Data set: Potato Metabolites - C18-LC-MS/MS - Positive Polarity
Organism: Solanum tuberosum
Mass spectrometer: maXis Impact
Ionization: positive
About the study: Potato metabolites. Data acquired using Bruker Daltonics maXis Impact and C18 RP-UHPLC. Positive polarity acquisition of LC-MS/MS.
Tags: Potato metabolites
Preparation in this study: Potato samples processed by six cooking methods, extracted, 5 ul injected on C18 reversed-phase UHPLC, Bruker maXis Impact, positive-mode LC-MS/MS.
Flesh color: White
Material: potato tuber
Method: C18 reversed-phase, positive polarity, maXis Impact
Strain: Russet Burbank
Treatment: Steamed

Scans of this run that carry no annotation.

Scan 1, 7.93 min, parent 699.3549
m/z	norm. int.
129.102	0.24
178.136	0.11
189.164	0.10
261.225	0.11
272.141	0.10
278.123	0.10
354.894	0.11
537.307	0.20
624.050	0.13
699.353	1.00

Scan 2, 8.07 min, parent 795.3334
m/z	norm. int.
116.070	0.12
129.104	0.11
259.131	0.12
284.131	0.14
335.251	0.12
409.164	1.00
410.160	0.14
438.184	0.10
669.127	0.12
729.932	0.11

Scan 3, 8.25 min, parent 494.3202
m/z	norm. int.
86.120	0.24
104.103	0.27
108.047	0.27
121.073	0.32
145.063	0.26
179.048	0.24
179.951	0.36
184.073	1.00
211.975	0.27
215.113	0.26

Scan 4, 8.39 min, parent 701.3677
m/z	norm. int.
97.063	0.03
121.088	0.03
263.199	0.03
338.293	0.04
359.665	0.04
376.845	0.04
382.240	0.04
539.316	0.06
540.317	0.04
701.370	1.00

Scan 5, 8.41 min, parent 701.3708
m/z	norm. int.
109.102	0.06
131.121	0.08
187.119	0.08
347.143	0.06
470.815	0.06
474.853	0.06
517.318	0.08
539.322	0.26
616.617	0.06
701.374	1.00

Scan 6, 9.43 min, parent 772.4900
m/z	norm. int.
161.090	0.08
169.049	0.09
220.953	0.10
247.921	0.11
251.153	0.09
258.859	0.08
271.148	0.09
561.290	0.10
762.882	0.10
772.489	1.00

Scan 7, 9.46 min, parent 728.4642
m/z	norm. int.
86.061	0.18
104.071	0.17
129.107	0.13
196.966	0.12
247.211	0.17
494.803	0.13
622.023	0.24
626.755	0.13
712.562	0.13
728.464	1.00

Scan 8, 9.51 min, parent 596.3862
m/z	norm. int.
127.040	0.07
155.066	0.06
232.099	0.04
316.951	0.05
509.269	0.11
510.281	0.07
534.692	0.05
581.250	0.05
591.167	0.05
596.384	1.00

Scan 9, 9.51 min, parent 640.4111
m/z	norm. int.
135.080	0.08
156.843	0.07
163.041	0.08
199.099	0.07
244.076	0.08
358.906	0.07
411.137	0.07
549.319	0.08
638.553	0.08
640.409	1.00

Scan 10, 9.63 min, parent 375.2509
m/z	norm. int.
156.080	0.04
157.981	0.05
171.080	0.04
200.945	0.04
202.951	0.04
249.109	0.11
266.873	0.04
289.147	0.04
312.300	0.04
375.251	1.00

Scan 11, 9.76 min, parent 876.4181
m/z	norm. int.
133.046	0.13
162.075	0.57
298.278	0.13
306.117	0.13
324.130	0.43
325.135	0.12
486.176	0.27
536.500	1.00
537.508	0.46
760.198	0.13

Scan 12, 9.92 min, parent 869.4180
m/z	norm. int.
144.065	0.16
145.048	0.17
162.077	0.52
164.065	0.16
324.129	0.34
486.180	0.30
552.497	1.00
553.503	0.31
554.510	0.19
760.193	0.18

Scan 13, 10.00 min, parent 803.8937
m/z	norm. int.
144.059	0.17
162.076	0.28
261.037	0.29
298.281	0.24
324.136	0.41
385.176	0.17
552.495	1.00
553.499	0.47
618.221	0.22
760.200	0.21

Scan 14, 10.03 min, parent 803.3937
m/z	norm. int.
97.032	0.24
162.076	0.46
261.035	0.23
280.258	0.19
306.116	0.19
324.129	0.44
486.184	0.28
552.498	1.00
553.505	0.42
598.140	0.18

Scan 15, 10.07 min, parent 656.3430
m/z	norm. int.
138.061	0.22
162.076	0.96
261.036	0.91
262.041	0.24
262.246	0.26
280.273	0.34
298.277	0.78
552.498	1.00
553.495	0.75
598.129	0.22

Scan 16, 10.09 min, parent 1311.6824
m/z	norm. int.
162.075	0.12
261.035	0.25
437.069	0.06
552.496	1.00
553.502	0.41
598.138	0.19
760.189	0.11
1149.631	0.15
1150.633	0.08
1311.679	0.11

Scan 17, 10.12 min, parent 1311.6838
m/z	norm. int.
162.076	0.16
261.031	0.15
298.278	0.16
552.498	1.00
553.508	0.22
554.497	0.16
598.137	0.23
599.139	0.13
1149.633	0.23
1150.635	0.13

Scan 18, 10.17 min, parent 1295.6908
m/z	norm. int.
162.075	0.08
261.037	0.24
536.503	1.00
537.506	0.35
538.505	0.11
598.139	0.21
760.192	0.18
1133.641	0.11
1134.625	0.11
1295.686	0.12

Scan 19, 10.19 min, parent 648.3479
m/z	norm. int.
144.065	0.17
162.075	0.81
261.037	0.55
262.252	0.09
280.263	0.14
298.275	0.34
536.503	1.00
537.509	0.43
538.503	0.13
599.144	0.09

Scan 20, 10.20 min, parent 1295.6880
m/z	norm. int.
162.076	0.19
261.036	0.25
536.504	1.00
537.506	0.59
538.506	0.09
598.139	0.26
760.190	0.20
761.194	0.11
1133.633	0.11
1295.694	0.13

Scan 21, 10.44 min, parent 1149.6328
m/z	norm. int.
162.076	0.36
176.070	0.04
261.036	0.13
298.276	0.06
552.498	1.00
553.502	0.40
554.507	0.08
598.141	0.19
599.140	0.04
1149.629	0.26

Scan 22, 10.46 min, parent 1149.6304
m/z	norm. int.
162.076	0.12
261.037	0.18
298.272	0.04
534.488	0.03
552.499	1.00
553.502	0.41
554.505	0.10
598.136	0.14
599.142	0.03
1149.627	0.18

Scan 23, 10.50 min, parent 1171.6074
m/z	norm. int.
109.038	0.17
163.063	0.12
360.099	0.14
459.057	0.74
460.061	0.17
536.510	0.17
620.122	1.00
621.116	0.25
622.117	0.14
1171.612	0.34

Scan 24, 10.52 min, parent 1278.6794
m/z	norm. int.
162.080	0.34
261.035	0.36
262.252	0.40
500.485	0.17
518.492	1.00
519.497	0.37
598.133	0.36
760.194	0.27
936.540	0.16
1115.618	0.16

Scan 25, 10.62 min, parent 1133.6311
m/z	norm. int.
162.079	0.09
261.039	0.15
280.263	0.11
298.273	0.07
299.280	0.06
536.502	1.00
537.506	0.47
538.509	0.13
598.136	0.20
1133.641	0.15

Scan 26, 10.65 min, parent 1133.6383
m/z	norm. int.
162.075	0.11
261.037	0.26
298.281	0.09
504.300	0.08
536.503	1.00
536.675	0.09
537.505	0.44
538.501	0.08
598.139	0.19
692.651	0.08

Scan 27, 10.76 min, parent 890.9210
m/z	norm. int.
126.055	0.16
138.053	0.44
139.058	0.15
168.066	0.22
186.075	0.25
204.085	0.48
366.141	0.11
552.499	1.00
553.501	0.43
554.507	0.17

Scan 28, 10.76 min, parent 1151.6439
m/z	norm. int.
162.075	0.19
261.037	0.20
282.278	0.04
437.067	0.04
553.502	0.04
554.512	1.00
555.517	0.41
556.519	0.10
598.141	0.16
1151.649	0.23

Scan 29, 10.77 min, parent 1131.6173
m/z	norm. int.
162.078	0.29
261.038	0.58
262.250	0.49
516.475	0.76
517.478	0.37
534.486	1.00
535.493	0.51
536.497	0.27
598.134	0.37
1131.617	0.23

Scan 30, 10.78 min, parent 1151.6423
m/z	norm. int.
162.076	0.14
261.036	0.15
282.275	0.06
300.293	0.07
437.069	0.06
554.514	1.00
555.516	0.44
556.517	0.10
598.136	0.11
1151.645	0.20

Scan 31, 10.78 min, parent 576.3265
m/z	norm. int.
78.986	0.21
79.062	0.21
162.079	1.00
163.061	0.17
261.037	0.59
282.282	0.35
283.278	0.19
300.291	0.28
554.513	0.39
555.509	0.17

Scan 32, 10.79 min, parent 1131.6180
m/z	norm. int.
162.076	0.33
261.037	0.33
262.251	0.45
516.475	0.29
517.486	0.17
534.487	1.00
535.492	0.40
536.492	0.14
598.142	0.32
1131.616	0.44

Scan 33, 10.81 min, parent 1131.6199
m/z	norm. int.
162.076	0.31
261.037	0.37
262.252	0.42
516.476	0.57
517.477	0.21
534.487	1.00
535.491	0.36
598.138	0.24
952.540	0.13
1131.617	0.26

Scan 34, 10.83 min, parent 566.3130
m/z	norm. int.
144.065	0.06
162.076	0.15
245.227	0.06
261.037	0.13
262.253	1.00
263.256	0.20
264.257	0.04
498.467	0.05
516.477	0.23
517.481	0.07

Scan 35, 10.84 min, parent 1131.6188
m/z	norm. int.
162.076	0.30
261.037	0.28
262.253	0.33
516.476	0.54
517.480	0.19
534.487	1.00
535.491	0.39
598.138	0.28
952.536	0.11
1131.620	0.22

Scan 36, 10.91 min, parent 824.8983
m/z	norm. int.
126.050	0.13
138.056	0.35
144.064	0.19
168.064	0.25
186.074	0.15
204.085	0.33
366.146	0.26
528.224	0.14
552.498	1.00
553.500	0.40

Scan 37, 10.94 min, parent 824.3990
m/z	norm. int.
138.055	0.36
168.068	0.20
186.077	0.17
204.088	0.34
298.274	0.12
366.139	0.11
534.492	0.10
552.500	1.00
553.502	0.46
554.504	0.13

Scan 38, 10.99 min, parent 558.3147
m/z	norm. int.
91.057	0.14
94.066	0.23
116.068	0.15
127.043	0.21
162.075	0.36
163.062	0.16
261.036	0.43
262.252	1.00
263.259	0.34
500.486	0.48

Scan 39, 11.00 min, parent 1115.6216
m/z	norm. int.
162.074	0.26
261.036	0.24
262.254	0.17
500.483	0.18
501.480	0.16
518.493	1.00
519.496	0.20
598.139	0.29
936.549	0.13
1115.625	0.14

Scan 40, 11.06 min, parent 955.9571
m/z	norm. int.
337.023	0.03
393.085	0.09
525.179	0.14
526.182	0.03
581.242	0.74
582.246	0.23
583.248	0.07
637.304	1.00
638.309	0.34
639.311	0.10

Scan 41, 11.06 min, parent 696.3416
m/z	norm. int.
337.023	0.09
393.086	0.17
469.121	0.06
525.181	0.17
526.183	0.07
581.243	0.88
582.243	0.26
637.305	0.57
638.308	0.17
659.287	1.00

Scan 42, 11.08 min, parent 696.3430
m/z	norm. int.
147.116	0.09
337.021	0.10
393.084	0.16
525.176	0.13
526.185	0.06
581.243	0.45
582.246	0.15
637.306	0.34
638.306	0.16
659.286	1.00

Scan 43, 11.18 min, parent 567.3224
m/z	norm. int.
162.078	0.22
261.038	0.16
264.267	1.00
265.275	0.17
282.278	0.13
310.313	0.20
488.481	0.10
518.501	0.18
519.500	0.12
536.535	0.10

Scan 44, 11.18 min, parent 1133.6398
m/z	norm. int.
162.074	0.47
261.037	0.33
264.269	0.26
518.493	0.58
519.495	0.25
536.503	1.00
537.512	0.38
598.139	0.44
954.561	0.19
1133.641	0.26

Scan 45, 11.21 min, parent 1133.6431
m/z	norm. int.
162.077	0.21
261.035	0.18
264.270	0.37
265.270	0.18
518.496	0.60
519.500	0.39
536.506	1.00
537.511	0.51
598.145	0.40
1133.648	0.33

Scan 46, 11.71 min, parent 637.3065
m/z	norm. int.
104.073	0.12
139.063	0.09
147.118	0.19
163.014	0.09
337.027	0.13
338.031	0.16
393.086	0.33
449.145	0.26
450.147	0.10
637.304	1.00

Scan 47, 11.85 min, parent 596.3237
m/z	norm. int.
126.055	0.26
138.055	1.00
144.065	0.50
168.064	0.31
186.076	0.28
204.088	0.26
262.255	0.22
298.274	0.32
552.500	0.97
553.502	0.29

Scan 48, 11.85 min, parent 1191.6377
m/z	norm. int.
138.052	0.08
144.067	0.07
186.077	0.05
204.085	0.20
261.035	0.06
280.257	0.06
298.277	0.05
552.497	1.00
553.504	0.43
554.503	0.10

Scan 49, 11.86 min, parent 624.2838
m/z	norm. int.
331.953	0.03
393.970	0.04
415.973	0.03
455.987	0.05
475.995	0.07
477.989	0.08
540.005	0.18
541.007	0.02
558.016	0.07
622.029	1.00

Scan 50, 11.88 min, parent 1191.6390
m/z	norm. int.
138.054	0.09
144.067	0.05
186.074	0.07
204.085	0.19
298.274	0.08
552.498	1.00
553.499	0.46
554.503	0.11
812.528	0.05
988.560	0.06

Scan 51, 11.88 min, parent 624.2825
m/z	norm. int.
393.969	0.04
413.978	0.03
415.970	0.03
455.983	0.04
475.991	0.05
477.988	0.08
540.005	0.16
541.009	0.03
558.015	0.05
622.029	1.00

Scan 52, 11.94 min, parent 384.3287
m/z	norm. int.
104.075	0.13
122.068	0.14
134.063	0.12
134.969	0.08
140.066	0.11
159.117	0.11
202.100	0.08
253.072	0.09
382.333	0.13
384.330	1.00

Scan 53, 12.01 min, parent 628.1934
m/z	norm. int.
223.063	0.47
225.044	0.22
267.000	0.20
281.050	0.27
285.009	0.60
299.061	0.47
355.070	1.00
356.070	0.27
357.069	0.35
359.029	0.23

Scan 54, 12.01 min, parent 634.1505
m/z	norm. int.
104.963	0.31
214.015	0.33
223.064	0.29
285.066	0.27
287.009	0.29
288.014	0.45
356.064	0.38
357.071	0.35
361.027	0.30
634.145	1.00

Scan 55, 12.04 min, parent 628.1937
m/z	norm. int.
223.063	0.48
224.060	0.30
225.045	0.24
266.998	0.40
285.009	0.59
299.059	0.45
355.070	1.00
356.067	0.26
357.071	0.24
359.025	0.23

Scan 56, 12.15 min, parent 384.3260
m/z	norm. int.
111.034	0.06
112.041	0.08
113.079	0.07
139.014	0.07
161.095	0.07
189.131	0.10
193.006	0.07
257.159	0.07
344.347	0.08
384.327	1.00

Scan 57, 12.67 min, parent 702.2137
m/z	norm. int.
223.062	0.53
281.052	0.25
285.010	0.27
299.063	0.56
341.017	0.46
355.069	1.00
356.070	0.42
357.068	0.31
359.029	0.49
371.099	0.43

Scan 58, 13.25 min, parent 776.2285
m/z	norm. int.
223.063	0.39
281.049	0.23
285.006	0.29
299.055	0.39
300.056	0.32
355.071	1.00
356.069	0.28
371.107	0.33
429.091	0.22
430.090	0.22
